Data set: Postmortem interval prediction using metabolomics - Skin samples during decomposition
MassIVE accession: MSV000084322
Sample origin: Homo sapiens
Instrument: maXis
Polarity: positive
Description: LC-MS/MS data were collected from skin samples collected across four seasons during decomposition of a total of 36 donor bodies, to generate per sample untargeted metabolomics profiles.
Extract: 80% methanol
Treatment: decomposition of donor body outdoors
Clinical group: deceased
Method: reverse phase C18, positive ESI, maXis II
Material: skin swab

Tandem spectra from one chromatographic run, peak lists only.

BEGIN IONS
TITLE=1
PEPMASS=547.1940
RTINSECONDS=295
337.098 999
233.072 423
338.109 214
335.086 111
234.087 104
337.211 92
339.100 90
487.993 85
245.190 83
248.196 83
309.187 80
337.024 80
261.106 79
189.162 77
307.185 73
263.162 72
544.362 72
176.081 71
347.225 71
353.155 69
264.163 66
514.317 66
END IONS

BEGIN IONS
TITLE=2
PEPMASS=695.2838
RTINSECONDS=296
337.104 999
381.186 890
253.161 620
365.134 573
635.262 563
381.220 559
380.250 473
351.209 464
382.211 445
290.223 417
351.181 383
185.096 374
577.292 346
636.263 341
155.064 336
575.218 331
383.183 317
195.108 312
385.169 312
335.211 303
225.031 289
93.057 284
END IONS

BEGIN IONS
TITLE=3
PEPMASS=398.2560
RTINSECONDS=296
398.260 999
148.059 769
251.199 722
352.237 549
205.190 375
234.194 352
97.106 305
135.077 305
139.110 300
127.098 277
349.153 267
320.659 258
146.106 249
163.109 249
260.161 249
130.051 244
299.280 239
304.190 239
329.264 235
396.274 230
331.153 220
127.115 216
END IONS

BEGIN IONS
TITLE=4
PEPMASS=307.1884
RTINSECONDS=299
291.185 999
305.126 729
225.109 659
215.039 539
207.151 530
305.284 530
192.095 520
107.076 509
165.128 509
203.089 500
209.069 500
261.178 490
288.162 490
289.176 460
196.082 450
291.111 450
305.188 450
137.100 420
199.103 420
227.043 410
245.104 410
275.197 400
END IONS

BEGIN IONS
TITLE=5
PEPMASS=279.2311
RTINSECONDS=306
123.120 999
123.078 938
97.066 795
107.085 775
201.130 764
137.135 724
263.226 683
141.095 632
179.151 571
162.101 551
267.011 551
121.071 540
161.117 540
215.155 540
233.117 540
95.087 530
109.090 510
183.101 500
145.099 489
177.168 489
163.103 469
182.118 469
END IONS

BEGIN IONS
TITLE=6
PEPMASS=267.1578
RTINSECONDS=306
267.155 999
215.026 227
119.087 224
181.052 214
99.079 192
209.113 189
113.968 183
233.124 164
219.091 158
189.158 139
251.185 126
259.088 107
249.127 104
207.131 98
139.120 54
END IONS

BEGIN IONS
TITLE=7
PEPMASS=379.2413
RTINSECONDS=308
112.092 999
95.083 925
229.123 751
173.130 636
325.187 553
263.184 512
361.249 512
342.166 479
321.248 462
344.222 462
361.209 454
377.189 454
187.053 438
377.240 438
111.114 429
214.090 429
135.084 421
359.149 421
151.070 413
315.240 388
352.145 380
163.053 363
END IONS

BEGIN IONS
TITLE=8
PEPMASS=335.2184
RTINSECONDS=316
335.217 999
289.216 15
143.125 14
189.088 14
294.240 14
255.135 14
151.100 13
221.128 13
109.101 12
95.078 12
157.126 12
299.177 12
173.135 12
108.090 12
238.186 12
333.211 11
280.234 11
246.994 10
197.126 10
259.202 10
241.767 10
227.165 9
END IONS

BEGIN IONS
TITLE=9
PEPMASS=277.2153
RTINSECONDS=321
277.211 999
169.124 407
121.098 252
133.102 252
114.103 244
215.028 244
185.137 226
143.978 218
167.102 218
131.055 211
195.145 211
261.161 192
177.163 189
141.120 185
259.222 185
260.164 181
251.144 166
249.230 159
235.164 141
254.165 141
215.008 133
236.158 133
END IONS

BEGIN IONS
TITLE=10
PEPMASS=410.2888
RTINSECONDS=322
148.061 999
410.285 976
130.050 421
245.230 160
102.057 124
181.135 98
264.231 95
105.069 94
109.095 90
161.132 90
179.182 90
173.124 89
349.136 88
392.270 86
165.163 84
235.080 83
91.053 79
274.111 79
93.068 78
393.373 78
223.092 77
390.276 76
END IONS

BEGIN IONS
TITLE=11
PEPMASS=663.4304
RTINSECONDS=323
335.219 999
351.213 874
369.195 733
351.179 725
337.098 698
353.228 588
365.135 392
321.163 357
319.229 345
337.236 313
305.100 302
323.154 302
338.095 302
385.187 290
349.200 286
661.416 282
318.242 270
331.188 266
251.125 262
413.166 262
226.258 255
238.078 255
END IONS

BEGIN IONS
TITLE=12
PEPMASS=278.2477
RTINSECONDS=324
261.212 999
243.214 956
161.120 770
123.115 593
93.073 464
173.112 406
154.133 401
135.109 392
110.099 368
163.133 344
249.215 335
181.119 325
95.085 320
194.094 306
245.213 306
251.083 282
165.163 277
243.048 277
179.144 268
180.131 268
97.104 263
97.051 258
END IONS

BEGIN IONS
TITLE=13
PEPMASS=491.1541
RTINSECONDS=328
334.102 999
160.987 676
475.108 530
215.026 502
373.231 430
335.175 341
149.061 333
389.094 305
267.056 277
476.116 236
297.197 210
334.053 205
449.205 205
127.114 197
211.143 192
177.107 190
331.195 187
223.180 159
335.150 151
253.151 149
371.063 149
489.310 149
END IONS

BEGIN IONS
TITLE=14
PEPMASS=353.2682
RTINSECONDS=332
353.263 999
261.219 626
337.237 599
333.194 444
351.224 444
309.177 392
262.226 369
111.084 325
225.153 305
305.303 293
243.196 281
105.035 278
337.272 278
335.207 274
123.080 266
189.106 262
222.099 258
111.071 246
337.199 230
239.111 222
123.002 218
175.115 218
END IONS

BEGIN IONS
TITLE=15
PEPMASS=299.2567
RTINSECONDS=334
299.254 999
263.238 375
281.249 356
97.102 215
95.086 150
137.133 124
155.143 114
279.230 109
253.257 103
141.126 99
127.105 94
282.258 92
245.223 87
264.235 86
280.228 82
121.100 80
297.248 73
111.120 69
109.101 67
283.224 66
195.145 63
131.089 60
END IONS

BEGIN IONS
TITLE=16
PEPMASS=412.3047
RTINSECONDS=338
412.299 999
130.039 249
223.158 216
109.098 191
283.156 185
253.174 182
210.158 179
244.216 173
259.001 173
145.003 170
191.180 170
281.095 167
303.063 167
258.049 161
397.310 161
163.120 149
281.251 149
149.060 146
223.198 137
343.178 137
348.285 134
375.217 134
END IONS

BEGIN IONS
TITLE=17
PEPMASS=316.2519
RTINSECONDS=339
149.059 999
279.230 248
150.064 144
297.238 79
175.096 64
280.238 55
159.106 45
173.123 45
261.226 45
105.034 38
109.098 36
233.213 35
195.135 29
187.133 28
121.099 28
111.080 27
141.122 27
165.129 26
106.039 26
279.172 26
183.143 21
262.213 21
END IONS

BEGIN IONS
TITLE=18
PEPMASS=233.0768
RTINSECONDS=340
102.023 999
101.025 584
203.060 237
END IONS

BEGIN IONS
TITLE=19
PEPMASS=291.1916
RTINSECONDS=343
291.192 999
105.027 26
151.104 24
257.172 23
223.139 21
95.052 20
268.063 20
125.091 19
219.184 16
207.143 15
261.095 15
256.220 15
217.193 13
169.116 10
167.035 9
289.190 8
273.178 8
END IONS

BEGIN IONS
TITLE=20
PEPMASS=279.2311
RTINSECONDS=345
95.087 999
137.132 464
223.173 446
135.115 442
209.142 433
222.118 357
159.110 330
203.184 325
243.231 321
173.132 294
175.150 285
210.118 281
262.233 281
163.099 277
158.090 272
133.097 263
238.990 263
209.116 259
169.152 245
181.123 241
277.184 236
181.156 232
END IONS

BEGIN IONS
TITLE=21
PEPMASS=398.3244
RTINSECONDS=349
398.325 999
296.292 330
85.031 183
339.256 92
125.099 82
297.302 71
184.072 54
283.166 53
231.065 52
343.100 41
327.159 40
163.151 38
209.184 38
241.141 38
118.048 35
145.083 35
296.173 34
297.211 34
396.304 33
337.290 31
269.174 30
396.272 30
END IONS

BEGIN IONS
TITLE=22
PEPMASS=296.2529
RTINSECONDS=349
277.206 999
279.210 752
279.232 717
261.218 464
161.113 429
294.197 429
207.105 414
243.208 414
241.196 399
187.150 343
148.118 323
143.983 308
237.211 308
123.124 303
239.235 288
280.221 267
231.207 262
294.172 262
257.229 257
184.138 252
189.112 252
193.147 252
END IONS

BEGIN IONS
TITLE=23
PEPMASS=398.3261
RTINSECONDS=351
398.328 999
296.295 336
396.291 158
396.248 122
121.104 108
164.070 101
167.070 98
185.085 92
237.199 90
240.240 87
233.119 86
286.204 86
189.113 84
323.245 81
379.184 81
125.080 80
160.985 80
128.117 78
381.175 74
164.051 72
282.204 72
285.122 72
END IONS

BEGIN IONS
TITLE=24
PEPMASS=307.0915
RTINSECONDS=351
307.090 999
305.304 275
163.077 237
305.197 116
93.033 112
305.254 105
245.211 101
109.062 99
213.249 85
291.189 85
177.089 80
194.914 78
133.820 47
301.083 47
300.324 45
298.292 43
242.183 41
298.151 25
133.845 23
END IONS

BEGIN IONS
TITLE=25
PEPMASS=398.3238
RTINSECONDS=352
398.327 999
296.287 698
98.985 252
121.070 194
379.227 178
212.136 172
257.119 166
261.070 157
267.029 157
334.244 154
109.077 151
129.059 151
237.219 151
246.050 141
175.147 138
215.011 135
161.092 132
141.056 129
283.203 129
295.198 129
329.192 129
262.168 120
END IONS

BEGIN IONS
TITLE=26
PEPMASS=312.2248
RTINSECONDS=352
149.061 999
293.203 807
275.159 299
268.230 248
279.241 229
141.119 223
267.217 209
189.128 192
173.115 189
205.200 186
265.185 183
303.075 175
135.108 161
217.192 155
125.095 152
254.198 152
296.233 152
237.225 150
207.215 141
246.190 141
148.991 138
199.150 135
END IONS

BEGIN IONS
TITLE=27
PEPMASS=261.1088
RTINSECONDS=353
261.109 999
163.137 117
247.078 104
203.168 97
187.144 90
183.175 65
257.069 63
END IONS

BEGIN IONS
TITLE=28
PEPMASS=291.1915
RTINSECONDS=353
291.192 999
275.190 73
151.117 69
289.175 62
175.148 58
152.994 57
163.057 53
213.133 51
133.096 50
273.219 47
195.151 45
151.091 42
107.073 40
194.203 27
265.133 25
END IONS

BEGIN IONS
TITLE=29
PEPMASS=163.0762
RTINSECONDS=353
105.034 999
163.078 980
145.073 194
143.105 42
END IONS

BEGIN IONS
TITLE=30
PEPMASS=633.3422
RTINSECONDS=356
365.125 999
337.104 610
335.182 228
366.137 225
454.358 164
172.101 137
338.112 129
455.357 126
631.428 124
154.089 104
337.074 104
367.149 102
162.061 93
454.256 92
335.147 90
455.324 84
631.508 79
163.089 78
616.400 77
218.191 76
617.363 76
277.180 75
END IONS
